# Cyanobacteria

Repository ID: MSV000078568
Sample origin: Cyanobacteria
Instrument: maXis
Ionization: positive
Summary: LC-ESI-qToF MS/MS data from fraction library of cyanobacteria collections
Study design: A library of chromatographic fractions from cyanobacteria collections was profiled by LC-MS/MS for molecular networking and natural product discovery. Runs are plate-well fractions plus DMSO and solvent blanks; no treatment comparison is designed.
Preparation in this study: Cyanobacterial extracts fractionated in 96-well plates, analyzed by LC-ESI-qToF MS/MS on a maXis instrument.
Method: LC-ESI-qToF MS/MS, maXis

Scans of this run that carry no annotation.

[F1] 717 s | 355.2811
                  M/Z    relative abundance
===========================================
              187.053                     6
              227.954                     8
              265.060                     9
              287.130                     6
              300.326                     6
              312.178                     6
              344.422                     6
              351.961                     7
              352.996                     6
              353.260                     6
              353.310                     7
              355.278                   100

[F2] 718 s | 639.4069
                  M/Z    relative abundance
===========================================
               95.087                     8
              130.164                     7
              136.108                     8
              156.078                     7
              198.097                     7
              275.236                     7
              283.270                     7
              300.975                     9
              333.964                     8
              569.321                     9
              570.313                    11
              571.308                     9
              637.408                     7
              639.405                   100

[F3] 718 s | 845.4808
                  M/Z    relative abundance
===========================================
              226.951                    12
              401.941                    10
              531.240                    21
              532.246                    13
              559.230                    12
              560.233                     8
              591.256                    51
              592.260                    20
              609.264                     8
              644.426                     7
              842.596                     8
              843.479                     7
              843.524                    11
              845.476                   100

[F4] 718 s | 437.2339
                  M/Z    relative abundance
===========================================
               99.079                     5
              132.993                     6
              149.019                     6
              267.975                     5
              304.959                     5
              319.073                     6
              320.865                     6
              376.193                     5
              407.219                     7
              431.074                     7
              434.191                     6
              435.228                     6
              435.286                     7
              437.235                   100

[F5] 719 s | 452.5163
                  M/Z    relative abundance
===========================================
              100.074                     6
              195.100                     6
              231.081                     7
              242.290                     5
              256.291                     7
              260.256                     5
              267.138                     6
              293.165                     5
              305.154                     6
              347.168                     6
              382.376                     6
              418.261                     7
              450.196                    11
              452.517                   100

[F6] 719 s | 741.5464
                  M/Z    relative abundance
===========================================
              222.991                     1
              265.963                     1
              430.922                     1
              513.343                     1
              541.369                     1
              605.876                     1
              737.598                     1
              739.605                     1
              741.549                   100

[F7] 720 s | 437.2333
                  M/Z    relative abundance
===========================================
              201.982                     6
              226.949                     7
              239.156                     7
              252.891                     7
              320.855                     7
              369.194                     6
              393.343                     6
              434.200                     7
              434.337                     7
              435.108                     6
              435.218                     6
              435.297                     6
              435.391                     8
              437.234                   100

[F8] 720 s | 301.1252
                  M/Z    relative abundance
===========================================
              230.982                     6
              232.992                     8
              252.888                     6
              299.107                     7
              299.190                     6
              299.225                     7
              301.125                   100

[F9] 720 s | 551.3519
                  M/Z    relative abundance
===========================================
              226.260                     4
              254.288                     6
              278.888                     4
              284.295                     4
              421.202                     5
              479.041                     4
              481.259                    19
              505.422                     4
              508.545                   100
              509.551                    37
              510.548                     5
              536.500                     4
              549.339                     5
              551.357                    38

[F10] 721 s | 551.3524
                  M/Z    relative abundance
===========================================
              142.938                     4
              254.287                     4
              284.295                     5
              291.246                     4
              297.183                     4
              301.172                     4
              460.985                     4
              481.256                     9
              482.267                     7
              493.559                     5
              508.544                   100
              509.547                    32
              548.493                     6
              551.354                    54

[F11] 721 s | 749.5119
                  M/Z    relative abundance
===========================================
              158.964                    26
              226.962                    18
              237.223                    18
              270.981                    17
              399.274                    17
              430.919                    17
              495.291                    31
              513.249                    35
              745.844                    26
              746.850                   100
              747.363                    18
              747.571                    29
              747.849                    58
              749.520                    83

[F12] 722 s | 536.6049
                  M/Z    relative abundance
===========================================
              106.067                    12
              149.073                    10
              265.958                    12
              284.291                    19
              324.654                    10
              355.375                     9
              447.779                     8
              453.787                    12
              479.433                     9
              489.795                     9
              492.554                    12
              534.353                    10
              534.562                    14
              536.607                   100

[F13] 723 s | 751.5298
                  M/Z    relative abundance
===========================================
              226.950                     8
              271.161                     6
              452.384                     6
              495.298                    14
              683.429                     6
              707.132                     6
              747.843                    16
              747.897                     8
              748.863                     8
              749.455                     9
              749.517                    24
              749.617                     7
              749.743                    13
              751.529                   100

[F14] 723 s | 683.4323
                  M/Z    relative abundance
===========================================
              122.096                     6
              158.963                    13
              226.212                     7
              254.249                     7
              282.289                     6
              355.251                     7
              463.886                     6
              613.332                    12
              614.395                     6
              641.576                     9
              647.355                     6
              679.482                     7
              681.370                     8
              683.432                   100

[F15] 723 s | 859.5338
                  M/Z    relative abundance
===========================================
              158.963                    14
              226.953                    11
              332.174                     9
              362.922                    14
              441.289                     9
              455.284                     9
              494.559                    11
              588.505                    13
              725.487                     9
              758.210                     9
              856.437                    10
              856.619                     9
              857.486                     8
              859.531                   100

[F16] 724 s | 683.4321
                  M/Z    relative abundance
===========================================
              120.988                     5
              133.082                     6
              158.974                     5
              199.100                     5
              226.223                     5
              226.953                    12
              271.922                     5
              415.251                     5
              435.233                     5
              613.341                    13
              614.339                     7
              641.579                     5
              679.459                     7
              683.436                   100

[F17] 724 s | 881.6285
                  M/Z    relative abundance
===========================================
              217.106                    10
              226.951                    12
              244.184                    10
              269.257                     9
              362.922                    12
              430.904                    10
              494.566                     9
              531.413                     8
              561.446                     8
              567.233                     8
              749.524                    14
              751.532                     9
              812.437                    11
              881.634                   100

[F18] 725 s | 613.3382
                  M/Z    relative abundance
===========================================
              108.082                    19
              162.052                     7
              252.891                     7
              267.187                     8
              283.272                     7
              311.188                     9
              429.229                     7
              546.499                    10
              609.671                    15
              609.846                     9
              611.341                    16
              611.372                    18
              611.480                    15
              613.341                   100

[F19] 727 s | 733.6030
                  M/Z    relative abundance
===========================================
              158.961                    15
              167.059                    10
              226.949                    31
              228.960                    10
              265.960                    18
              319.188                    10
              362.924                    21
              430.915                    26
              563.047                    10
              598.873                    10
              651.892                    10
              664.470                    10
              731.472                    12
              733.608                   100

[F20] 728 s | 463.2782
                  M/Z    relative abundance
===========================================
              158.966                    14
              187.053                    14
              214.250                    11
              226.950                    23
              227.943                    11
              242.286                    21
              261.155                    11
              327.231                    11
              350.205                    13
              391.152                    12
              394.228                    11
              419.321                    13
              460.801                    11
              463.277                   100

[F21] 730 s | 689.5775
                  M/Z    relative abundance
===========================================
              226.949                    17
              379.179                    11
              418.896                    13
              420.878                    12
              430.925                    11
              523.591                    11
              685.441                    11
              686.439                    15
              686.556                    13
              687.411                    25
              687.440                    23
              687.485                    12
              687.778                    11
              689.574                   100

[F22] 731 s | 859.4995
                  M/Z    relative abundance
===========================================
              226.950                    11
              485.239                    11
              487.228                     5
              515.246                     8
              531.240                    48
              532.246                    12
              533.244                    10
              541.224                     8
              559.233                    30
              560.234                    10
              605.274                    33
              606.277                    31
              755.551                     5
              859.501                   100

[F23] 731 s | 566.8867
                  M/Z    relative abundance
===========================================
              158.964                    21
              226.950                   100
              265.961                    15
              282.318                    13
              294.934                    36
              362.927                    92
              430.912                    27
              431.919                    17
              481.164                    14
              522.557                    17
              563.352                    17
              565.286                    14
              565.332                    14
              565.367                    18

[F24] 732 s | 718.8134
                  M/Z    relative abundance
===========================================
              121.064                    13
              226.951                    28
              265.968                    12
              299.950                    11
              321.192                    10
              463.170                    10
              499.995                    12
              649.438                    16
              651.457                    10
              714.551                    10
              715.423                    27
              715.578                    12
              716.800                    28
              718.814                   100

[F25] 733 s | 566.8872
                  M/Z    relative abundance
===========================================
              158.964                    61
              226.950                   100
              294.940                    59
              297.343                    15
              362.924                    91
              363.928                    25
              374.023                    17
              430.910                    95
              519.205                    15
              522.556                    18
              523.565                    20
              533.865                    16
              565.289                    23
              565.370                    22

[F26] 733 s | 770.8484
                  M/Z    relative abundance
===========================================
              157.999                    13
              158.965                    23
              226.950                   100
              240.157                    13
              362.927                    23
              430.911                    34
              469.921                    13
              498.901                    30
              566.894                    38
              634.879                    17
              702.851                    13
              715.395                    12
              752.596                    19
              768.581                    12

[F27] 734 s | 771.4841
                  M/Z    relative abundance
===========================================
              158.964                    45
              226.950                   100
              262.253                    12
              294.930                     9
              362.923                    32
              430.915                    28
              498.900                    32
              566.891                    11
              634.871                    17
              702.603                    11
              752.602                    11
              768.538                     9
              769.838                    11
              771.483                    88

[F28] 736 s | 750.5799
                  M/Z    relative abundance
===========================================
              226.952                    17
              362.923                     6
              430.915                     7
              683.430                    12
              684.444                     7
              709.378                    30
              710.383                    11
              711.376                    18
              712.377                     7
              746.842                    24
              747.496                     5
              747.848                    26
              748.852                    16
              750.585                   100

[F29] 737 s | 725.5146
                  M/Z    relative abundance
===========================================
              285.245                     3
              313.272                     3
              362.930                     3
              469.276                     7
              470.279                     3
              497.308                    10
              499.307                     3
              685.429                    11
              686.437                     5
              710.581                     3
              722.501                     3
              722.546                     2
              723.534                     2
              725.514                   100

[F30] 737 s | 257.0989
                  M/Z    relative abundance
===========================================
               54.023                     6
              159.089                     6
              189.155                     4
              242.727                     5
              255.152                     9
              255.181                     4
              257.100                   100

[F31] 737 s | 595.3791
                  M/Z    relative abundance
===========================================
              158.963                    17
              184.904                    14
              298.254                    11
              460.925                    16
              516.010                    11
              525.290                    31
              527.305                    14
              534.616                    15
              550.578                    16
              577.494                    11
              588.885                    12
              592.561                    12
              593.354                    23
              595.383                   100

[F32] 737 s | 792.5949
                  M/Z    relative abundance
===========================================
              226.953                     9
              461.279                     6
              466.526                     7
              469.278                     7
              497.306                     9
              498.310                    10
              725.514                   100
              726.525                    48
              727.467                     9
              727.523                    12
              728.532                     7
              747.494                     7
              748.504                     7
              792.589                    26

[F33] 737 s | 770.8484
                  M/Z    relative abundance
===========================================
              158.966                    21
              160.962                    13
              226.952                   100
              262.252                    17
              430.908                    17
              498.898                    58
              549.233                    13
              566.893                    38
              634.881                    15
              766.580                    14
              767.532                    14
              767.576                    13
              768.670                    13
              770.847                    13

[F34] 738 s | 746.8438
                  M/Z    relative abundance
===========================================
              158.963                    13
              219.085                    14
              257.108                    15
              311.256                    31
              313.272                    25
              495.291                   100
              496.293                    24
              497.308                    36
              549.481                    17
              709.378                    85
              710.382                    52
              743.555                    15
              744.827                    57
              746.846                    93

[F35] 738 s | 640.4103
                  M/Z    relative abundance
===========================================
              108.081                    28
              122.098                    18
              140.104                    18
              171.070                    16
              183.143                    19
              261.132                    15
              330.236                    17
              428.219                    17
              570.320                    28
              572.873                    16
              591.302                    21
              608.426                    15
              637.409                    22
              640.413                   100

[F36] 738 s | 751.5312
                  M/Z    relative abundance
===========================================
              237.220                     2
              312.264                     1
              313.273                     1
              339.293                     1
              495.293                    11
              496.299                     3
              497.308                     8
              498.311                     3
              709.381                     8
              710.384                     4
              711.381                     4
              712.389                     2
              747.852                     3
              751.535                   100

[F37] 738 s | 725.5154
                  M/Z    relative abundance
===========================================
              185.042                     4
              185.064                     3
              221.227                     3
              285.243                     5
              313.275                    10
              469.275                     8
              470.285                     3
              475.325                     3
              497.308                    20
              498.314                     3
              685.439                     7
              694.363                     3
              723.498                     4
              725.517                   100

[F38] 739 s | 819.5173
                  M/Z    relative abundance
===========================================
              301.213                     4
              353.270                     4
              466.537                     4
              495.295                    16
              496.294                     6
              497.307                     8
              498.312                     6
              751.533                   100
              752.538                    43
              753.540                    15
              773.521                    10
              815.512                     6
              816.510                    13
              817.510                     6

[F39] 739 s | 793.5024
                  M/Z    relative abundance
===========================================
              226.950                     7
              316.010                     6
              320.867                     7
              469.276                    19
              470.273                     9
              489.263                     7
              497.309                     8
              725.517                   100
              726.523                    43
              727.462                     9
              727.524                    13
              747.486                     9
              790.633                     7
              791.529                     6

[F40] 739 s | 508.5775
                  M/Z    relative abundance
===========================================
              212.241                     7
              239.958                     6
              256.267                    17
              256.299                     6
              265.972                     7
              287.320                     5
              441.425                     5
              443.297                     5
              448.462                     5
              463.296                     5
              500.709                     8
              505.557                     5
              506.372                     5
              508.581                   100

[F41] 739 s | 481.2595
                  M/Z    relative abundance
===========================================
              226.950                     6
              230.247                     6
              254.292                     6
              256.259                     6
              265.959                     6
              292.161                     6
              347.180                     7
              441.300                     7
              442.301                     6
              457.143                     6
              464.440                     8
              464.527                     7
              478.525                     6
              481.263                   100

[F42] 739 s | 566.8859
                  M/Z    relative abundance
===========================================
              158.965                    21
              226.949                   100
              294.932                    28
              311.257                    61
              313.274                    62
              362.928                    88
              430.911                    73
              522.557                    29
              549.487                    43
              550.489                    22
              564.654                    24
              565.286                    24
              565.335                    21
              565.375                    30

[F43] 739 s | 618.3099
                  M/Z    relative abundance
===========================================
              299.026                    15
              315.058                    91
              316.060                    49
              317.054                    63
              333.069                    49
              334.070                    18
              335.065                    27
              521.222                    86
              523.224                    42
              577.287                   100
              578.300                    34
              579.281                    43
              580.288                    25
              618.308                    22

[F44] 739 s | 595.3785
                  M/Z    relative abundance
===========================================
              171.065                     8
              217.108                     8
              254.281                    10
              264.058                     7
              311.255                    12
              525.286                    21
              526.292                    18
              538.623                     7
              548.525                     7
              549.262                     7
              592.598                     7
              593.380                    17
              593.496                    24
              595.381                   100

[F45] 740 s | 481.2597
                  M/Z    relative abundance
===========================================
              141.131                     6
              254.282                     5
              298.162                     5
              331.182                     4
              355.732                     5
              383.105                     4
              409.202                     4
              434.350                     5
              441.300                    18
              443.313                     8
              479.238                     6
              479.525                     6
              479.552                    10
              481.262                   100

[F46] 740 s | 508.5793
                  M/Z    relative abundance
===========================================
              140.083                     6
              171.065                     6
              256.267                    13
              256.302                     6
              257.258                     5
              330.794                     6
              331.175                     6
              438.238                     6
              469.347                     6
              476.367                     7
              492.508                     6
              506.349                     6
              506.568                     9
              508.580                   100

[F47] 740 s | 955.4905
                  M/Z    relative abundance
===========================================
              158.964                    12
              226.953                    32
              495.293                     9
              497.309                     9
              498.302                    10
              522.594                     8
              538.311                     8
              751.530                   100
              752.538                    31
              753.544                    11
              774.538                     9
              819.506                     9
              909.491                    11
              910.489                    17

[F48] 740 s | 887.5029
                  M/Z    relative abundance
===========================================
              466.534                     6
              495.293                     9
              496.297                     3
              497.309                     6
              751.534                   100
              752.537                    28
              753.538                    12
              754.546                     3
              885.328                     4

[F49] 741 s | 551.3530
                  M/Z    relative abundance
===========================================
              140.097                     8
              249.180                     9
              466.278                     8
              481.264                    34
              482.273                    15
              485.287                     9
              490.779                     9
              492.544                    10
              508.545                    14
              509.545                    10
              549.348                    10
              549.478                     9
              549.510                    12
              551.355                   100

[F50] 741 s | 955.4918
                  M/Z    relative abundance
===========================================
              158.964                    18
              226.951                    41
              305.861                     6
              362.934                     8
              387.735                     6
              751.533                   100
              751.633                     6
              752.540                    38
              753.535                     7
              819.523                     9
              820.680                     6
              909.479                     9
              953.688                     7
              955.484                     6

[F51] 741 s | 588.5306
                  M/Z    relative abundance
===========================================
              278.234                     7
              332.324                     8
              421.178                     7
              427.339                     7
              441.287                     8
              489.588                     7
              524.823                     7
              525.286                    22
              554.873                     7
              585.395                    12
              585.907                    20
              586.395                     9
              586.560                    12
              588.531                   100

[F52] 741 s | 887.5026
                  M/Z    relative abundance
===========================================
              137.140                     4
              466.534                     9
              495.291                     8
              496.291                     4
              497.307                     5
              588.529                     3
              751.532                   100
              752.534                    41
              753.532                    19
              754.529                     6
              815.552                     5
              816.518                     5
              884.605                     4
              884.660                     4

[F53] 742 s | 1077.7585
                  M/Z    relative abundance
===========================================
              241.202                    10
              265.960                    16
              283.266                    10
              284.936                    12
              362.928                     9
              362.960                    11
              379.126                    10
              460.127                     9
              751.532                    26
              839.490                    14
             1024.802                    11
             1073.816                     9
             1075.793                    10
             1077.760                   100

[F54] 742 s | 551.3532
                  M/Z    relative abundance
===========================================
              155.066                     7
              254.289                     7
              268.279                     8
              298.309                    10
              298.344                     9
              303.231                     7
              481.261                    18
              508.548                     9
              520.600                     7
              523.575                     7
              549.311                     9
              549.352                    11
              549.491                    20
              551.354                   100

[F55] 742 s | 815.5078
                  M/Z    relative abundance
===========================================
              226.954                     5
              299.199                     4
              473.310                     6
              475.321                     3
              495.290                    17
              496.296                     4
              497.309                    10
              498.312                     9
              751.533                   100
              752.537                    35
              753.539                     4
              773.522                     6
              774.519                     4
              815.516                    29

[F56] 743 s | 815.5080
                  M/Z    relative abundance
===========================================
              311.256                     5
              353.266                     5
              466.557                     4
              495.297                    18
              497.308                    14
              541.611                     4
              654.582                     5
              751.533                   100
              752.537                    34
              773.506                     5
              774.524                     5
              811.656                     6
              813.556                     4
              815.513                    45

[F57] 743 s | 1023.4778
                  M/Z    relative abundance
===========================================
               61.933                    13
              158.974                    14
              226.950                    25
              227.280                    13
              255.230                    15
              283.262                    20
              294.938                    14
              495.289                    13
              628.267                    12
              751.534                   100
              752.532                    49
              753.533                    17
              977.479                    18
              978.476                    15

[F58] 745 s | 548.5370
                  M/Z    relative abundance
===========================================
              111.039                    13
              215.091                    13
              226.943                    12
              271.229                    13
              306.312                    12
              353.175                    16
              357.185                    16
              465.297                    15
              481.259                   100
              482.271                    12
              483.258                    12
              493.572                    15
              545.472                    16
              546.500                    12

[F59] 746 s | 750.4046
                  M/Z    relative abundance
===========================================
              693.342                     6
              709.378                   100
              710.383                    45
              711.379                    50
              712.380                    23
              713.380                     5
              746.848                     3

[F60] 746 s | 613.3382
                  M/Z    relative abundance
===========================================
              122.094                    12
              226.967                    11
              252.878                    12
              264.267                    11
              283.258                    16
              330.251                    11
              491.434                    10
              509.223                    10
              548.551                    10
              549.405                    10
              609.678                    10
              611.302                    16
              611.663                    15
              613.339                   100

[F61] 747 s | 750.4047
                  M/Z    relative abundance
===========================================
              693.346                     6
              709.380                   100
              710.384                    34
              711.381                    51
              712.381                    25
              713.382                     4
              746.842                     4

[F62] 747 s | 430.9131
                  M/Z    relative abundance
===========================================
              129.989                     6
              151.033                     7
              158.964                    16
              226.951                   100
              227.005                     8
              227.955                     6
              331.200                     7
              362.921                     6
              362.979                     6
              415.250                     5
              428.233                    12
              429.224                    11
              429.322                    14
              429.378                     6

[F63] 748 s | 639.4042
                  M/Z    relative abundance
===========================================
              179.944                     8
              213.074                     6
              283.269                     6
              318.335                     6
              362.928                     7
              463.253                     6
              569.314                     9
              570.314                     8
              598.375                     6
              606.921                     6
              637.294                     7
              637.436                     8
              637.578                     7
              639.405                   100

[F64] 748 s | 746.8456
                  M/Z    relative abundance
===========================================
              693.352                     8
              694.350                     3
              709.380                   100
              710.383                    36
              711.378                    14
              746.846                     5

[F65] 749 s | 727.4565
                  M/Z    relative abundance
===========================================
              136.106                     8
              226.945                    10
              296.343                     8
              362.919                     7
              457.863                     7
              507.802                     7
              590.509                    30
              591.514                    10
              685.428                    13
              686.437                    18
              724.531                     7
              725.361                     8
              725.480                     7
              727.457                   100

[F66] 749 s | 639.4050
                  M/Z    relative abundance
===========================================
              129.987                     6
              158.963                    11
              168.955                     6
              189.136                     8
              226.952                    16
              322.232                     6
              362.923                     7
              401.964                     7
              430.909                     9
              569.304                     9
              571.319                     6
              616.984                     8
              637.580                     8
              639.407                   100

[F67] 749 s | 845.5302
                  M/Z    relative abundance
===========================================
              226.954                    30
              430.920                    16
              448.002                    12
              521.305                    13
              593.261                    13
              644.434                    13
              777.543                   100
              778.550                    52
              780.559                    26
              799.534                    13
              841.494                    13
              841.504                    13
              843.514                    28
              845.523                    12

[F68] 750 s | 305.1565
                  M/Z    relative abundance
===========================================
              126.976                     5
              164.921                     5
              226.947                     4
              299.018                     3
              303.113                    12
              303.144                     5
              303.187                     3
              305.158                   100

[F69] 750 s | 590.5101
                  M/Z    relative abundance
===========================================
              121.067                     9
              173.073                     7
              184.893                     8
              281.901                    10
              296.333                    13
              310.308                     9
              356.908                     7
              520.328                     8
              525.290                    17
              544.770                     7
              575.245                     7
              586.884                     9
              588.529                    29
              590.513                   100

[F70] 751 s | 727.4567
                  M/Z    relative abundance
===========================================
              226.954                    20
              227.960                     9
              317.914                     9
              320.869                    10
              420.880                     8
              512.261                     8
              590.512                    31
              591.519                    19
              592.515                    12
              593.513                    11
              657.370                     9
              685.425                    14
              686.437                    10
              727.460                   100

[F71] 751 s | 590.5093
                  M/Z    relative abundance
===========================================
              190.908                     4
              226.950                     6
              251.074                     4
              252.881                     6
              268.307                     4
              296.198                     4
              456.831                     5
              459.357                     4
              525.290                    11
              526.323                     4
              555.885                     4
              587.593                     4
              588.537                    14
              590.509                   100

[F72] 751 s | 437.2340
                  M/Z    relative abundance
===========================================
              149.021                     4
              150.063                     6
              186.890                     5
              239.150                     4
              265.975                     5
              320.859                     9
              327.219                     4
              367.169                     4
              387.154                     7
              434.331                     5
              434.439                     5
              434.750                     4
              435.103                     5
              437.232                   100

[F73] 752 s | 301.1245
                  M/Z    relative abundance
===========================================
              133.091                     4
              165.012                     4
              177.112                     4
              177.976                     4
              227.069                     4
              249.210                     5
              253.226                     4
              254.898                     4
              285.191                     4
              288.886                     4
              299.141                     5
              299.171                     5
              299.218                     5
              301.124                   100
